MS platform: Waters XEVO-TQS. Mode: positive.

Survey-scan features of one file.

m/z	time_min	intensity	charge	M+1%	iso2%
101.344	0.19	2.2e6	-	-	-
194.843	0.25	1.7e6	-	-	-
69.322	0.25	1.7e6	-	-	-
115.946	0.29	2.6e6	-	-	-
148.351	0.29	1.2e6	-	-	-
129.139	0.32	6.7e6	-	-	-
129.203	0.32	5.9e6	-	-	-
128.562	0.32	5.0e6	-	-	-
195.099	0.32	2.1e6	-	-	-
74.766	0.32	1.7e6	-	-	-
136.760	0.36	6.7e6	-	-	-
137.016	0.36	6.7e6	-	-	-
136.824	0.36	5.8e6	-	-	-
137.080	0.36	5.6e6	-	-	-
137.208	0.36	5.6e6	-	-	-
136.888	0.36	5.4e6	-	-	-
136.696	0.36	5.4e6	-	-	-
136.632	0.36	4.6e6	-	-	-
136.952	0.36	4.1e6	-	-	-
137.336	0.36	4.1e6	-	-	-
136.568	0.36	4.0e6	-	-	-
159.174	0.36	3.7e6	-	-	-
134.134	0.36	2.8e6	-	-	-
158.790	0.36	2.3e6	-	-	-
158.982	0.36	2.1e6	-	-	-
159.238	0.36	2.1e6	-	-	-
130.420	0.36	2.0e6	-	-	-
194.331	0.36	2.0e6	-	-	-
158.597	0.36	1.9e6	-	-	-
141.178	0.36	1.9e6	-	-	-
159.302	0.36	1.6e6	-	-	-
145.918	0.39	7.3e6	-	-	-
145.853	0.39	4.7e6	-	-	-
145.789	0.39	4.3e6	-	-	-
146.046	0.39	4.2e6	-	-	-
145.982	0.39	4.2e6	-	-	-
292.753	0.39	2.3e6	-	-	-
189.016	0.39	2.1e6	-	-	-
145.533	0.39	1.7e6	-	-	-
113.769	0.39	1.6e6	-	-	-
